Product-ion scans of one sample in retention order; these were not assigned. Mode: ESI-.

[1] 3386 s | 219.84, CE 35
pic 204.927 / 73
pic 191.051 / 100
pic 176.879 / 19
pic 176.174 / 20
pic 163.962 / 15
pic 162.175 / 11
pic 118.970 / 30

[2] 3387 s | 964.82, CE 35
pic 946.443 / 43
pic 908.099 / 100

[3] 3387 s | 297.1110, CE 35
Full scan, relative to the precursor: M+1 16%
pic 284.108 / 13
pic 280.235 / 8
pic 265.108 / 3
pic 261.840 / 5
pic 259.992 / 4
pic 254.228 / 100
pic 253.220 / 50
pic 252.211 / 7
pic 190.063 / 11
pic 189.148 / 9
pic 165.007 / 8
pic 120.971 / 4

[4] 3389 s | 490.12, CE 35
pic 471.942 / 21
pic 455.475 / 11
pic 454.198 / 100
pic 453.549 / 16
pic 446.025 / 4
pic 443.308 / 9
pic 392.196 / 6
pic 346.095 / 3
pic 145.181 / 4

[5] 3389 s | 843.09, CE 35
pic 827.793 / 18
pic 820.468 / 26
pic 812.025 / 55
pic 806.947 / 100
pic 798.906 / 27
pic 798.207 / 16
pic 782.946 / 23
pic 758.924 / 78

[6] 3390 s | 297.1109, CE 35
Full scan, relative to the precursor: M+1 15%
pic 284.123 / 9
pic 280.261 / 5
pic 279.255 / 4
pic 261.959 / 5
pic 254.201 / 100
pic 253.132 / 46
pic 252.224 / 4
pic 190.091 / 11
pic 188.962 / 9
pic 184.060 / 7
pic 183.129 / 3
pic 165.010 / 9
pic 120.991 / 6

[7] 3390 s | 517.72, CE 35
pic 512.823 / 8
pic 508.980 / 8
pic 500.077 / 7
pic 499.456 / 9
pic 482.265 / 100
pic 479.193 / 14
pic 473.976 / 4
pic 473.315 / 4
pic 471.094 / 22
pic 454.535 / 10
pic 442.099 / 8
pic 437.372 / 8
pic 431.287 / 15
pic 419.035 / 7
pic 392.172 / 4
pic 384.241 / 4
pic 273.026 / 6
pic 267.946 / 5

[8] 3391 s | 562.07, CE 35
pic 544.370 / 24
pic 543.751 / 10
pic 541.781 / 15
pic 534.572 / 32
pic 526.394 / 23
pic 524.598 / 23
pic 523.948 / 8
pic 518.224 / 20
pic 515.562 / 100
pic 503.833 / 13
pic 501.523 / 27
pic 499.729 / 8
pic 499.029 / 9
pic 490.496 / 24
pic 488.739 / 12
pic 459.765 / 10
pic 447.948 / 12
pic 407.326 / 10

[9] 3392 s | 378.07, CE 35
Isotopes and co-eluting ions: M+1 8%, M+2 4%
pic 298.168 / 55
pic 297.149 / 100

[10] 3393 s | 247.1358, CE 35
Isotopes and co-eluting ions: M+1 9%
pic 229.130 / 100

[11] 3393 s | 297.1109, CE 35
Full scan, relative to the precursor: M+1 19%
pic 284.220 / 10
pic 283.099 / 7
pic 280.122 / 13
pic 261.713 / 11
pic 254.214 / 100
pic 253.144 / 62
pic 252.073 / 8
pic 251.082 / 4
pic 190.126 / 11
pic 189.066 / 14
pic 166.079 / 4
pic 164.998 / 5
pic 145.891 / 3
pic 121.872 / 3

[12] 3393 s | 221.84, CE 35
pic 204.888 / 13
pic 203.863 / 100
pic 203.144 / 68
pic 195.070 / 6
pic 193.870 / 13
pic 193.168 / 7
pic 191.043 / 5
pic 185.071 / 4
pic 178.971 / 11
pic 177.986 / 8
pic 176.952 / 7
pic 164.158 / 8
pic 163.137 / 8
pic 161.094 / 7
pic 144.880 / 4
pic 136.048 / 4
pic 131.070 / 10
pic 70.990 / 4

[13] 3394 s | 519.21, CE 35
pic 458.696 / 26
pic 456.052 / 100

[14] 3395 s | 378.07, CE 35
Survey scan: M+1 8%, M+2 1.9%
pic 298.194 / 58
pic 297.209 / 100

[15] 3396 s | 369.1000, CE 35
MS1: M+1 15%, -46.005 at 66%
pic 351.168 / 17
pic 333.254 / 6
pic 325.111 / 4
pic 323.193 / 100

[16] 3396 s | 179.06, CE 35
pic 163.961 / 10
pic 161.044 / 72
pic 150.980 / 15
pic 149.023 / 27
pic 143.053 / 100
pic 137.081 / 21
pic 134.906 / 90
pic 133.914 / 12
pic 131.024 / 15
pic 124.951 / 5
pic 118.942 / 69
pic 113.092 / 14
pic 109.867 / 11
pic 108.864 / 8
pic 94.983 / 9
pic 92.875 / 8

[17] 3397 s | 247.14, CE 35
pic 229.131 / 100

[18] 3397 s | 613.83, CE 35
pic 596.808 / 77
pic 596.008 / 67
pic 594.904 / 44
pic 577.414 / 51
pic 570.472 / 58
pic 568.213 / 69
pic 567.432 / 100
pic 560.367 / 78
pic 556.314 / 18
pic 551.506 / 78
pic 542.404 / 37
pic 541.278 / 16
pic 528.942 / 27
pic 521.924 / 43
pic 494.546 / 24
pic 484.087 / 24
pic 472.320 / 50
pic 441.269 / 31

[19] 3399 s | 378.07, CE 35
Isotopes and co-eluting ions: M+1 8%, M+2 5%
pic 298.236 / 68
pic 297.133 / 100

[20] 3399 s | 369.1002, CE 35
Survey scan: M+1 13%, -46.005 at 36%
pic 351.371 / 10
pic 350.664 / 5
pic 323.211 / 100
pic 171.157 / 3

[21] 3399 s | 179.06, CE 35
pic 164.126 / 6
pic 160.979 / 72
pic 151.101 / 36
pic 150.120 / 10
pic 149.083 / 23
pic 144.094 / 12
pic 143.043 / 100
pic 134.868 / 83
pic 124.921 / 13
pic 122.978 / 49
pic 121.081 / 18
pic 119.116 / 33
pic 115.041 / 12
pic 112.959 / 10
pic 108.982 / 8
pic 100.944 / 64
pic 88.874 / 95

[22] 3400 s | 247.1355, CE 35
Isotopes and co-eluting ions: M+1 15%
pic 229.107 / 100

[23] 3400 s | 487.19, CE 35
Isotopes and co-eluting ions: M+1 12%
pic 470.005 / 13
pic 469.235 / 36
pic 458.917 / 14
pic 451.307 / 37
pic 445.673 / 12
pic 442.208 / 33
pic 441.267 / 41
pic 419.416 / 15
pic 411.401 / 16
pic 407.031 / 16
pic 395.249 / 17
pic 393.312 / 12
pic 339.310 / 17
pic 315.067 / 100
pic 241.178 / 31
pic 223.025 / 13
pic 171.043 / 33
pic 152.910 / 82

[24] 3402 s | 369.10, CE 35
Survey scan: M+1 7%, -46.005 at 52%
pic 351.269 / 17
pic 350.404 / 4
pic 341.326 / 3
pic 333.009 / 4
pic 323.075 / 100

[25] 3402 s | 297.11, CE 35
pic 279.114 / 18
pic 261.207 / 6
pic 253.090 / 100
pic 251.144 / 7
pic 211.011 / 4
pic 189.049 / 18
pic 183.075 / 4
pic 165.068 / 12
pic 120.987 / 7

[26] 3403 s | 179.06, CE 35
pic 164.100 / 4
pic 163.101 / 17
pic 161.061 / 100
pic 151.155 / 11
pic 148.889 / 20
pic 143.001 / 49
pic 137.074 / 14
pic 135.020 / 65
pic 130.907 / 15
pic 122.957 / 8
pic 119.015 / 36
pic 113.076 / 39
pic 100.914 / 21
pic 88.940 / 25
pic 86.883 / 9
pic 71.051 / 4
pic 58.995 / 5

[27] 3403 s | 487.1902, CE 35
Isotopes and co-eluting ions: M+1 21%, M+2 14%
pic 471.414 / 7
pic 469.340 / 9
pic 468.679 / 20
pic 451.199 / 17
pic 449.184 / 19
pic 441.234 / 77
pic 440.154 / 17
pic 432.207 / 12
pic 403.172 / 18
pic 395.297 / 20
pic 391.289 / 14
pic 315.082 / 100
pic 309.941 / 9
pic 255.321 / 9
pic 241.166 / 32
pic 222.938 / 11
pic 213.123 / 11
pic 152.901 / 100

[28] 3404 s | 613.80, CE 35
pic 604.438 / 46
pic 596.158 / 27
pic 595.473 / 100
pic 583.701 / 14
pic 578.091 / 12
pic 576.675 / 9
pic 570.402 / 34
pic 567.492 / 34
pic 552.594 / 19
pic 551.383 / 27
pic 549.216 / 11
pic 542.157 / 14
pic 539.395 / 9
pic 538.494 / 10
pic 515.670 / 37
pic 478.040 / 13
pic 411.656 / 10
pic 359.224 / 9

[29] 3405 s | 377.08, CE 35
pic 298.240 / 6
pic 297.200 / 100

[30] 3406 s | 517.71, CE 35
pic 499.515 / 7
pic 497.837 / 6
pic 482.190 / 100
pic 481.159 / 15
pic 480.468 / 12
pic 479.376 / 12
pic 473.239 / 23
pic 472.226 / 14
pic 471.270 / 27
pic 458.038 / 11
pic 446.270 / 6
pic 421.331 / 13
pic 370.129 / 6
pic 316.360 / 9
pic 308.288 / 10
pic 307.190 / 18
pic 286.186 / 7
pic 262.966 / 5

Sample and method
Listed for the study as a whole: food metagenome, blank sample
Mass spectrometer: LTQ-FT (Thermo Fisher Scientific)
Run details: organism: food metagenome; food: Liquid milk
Dataset: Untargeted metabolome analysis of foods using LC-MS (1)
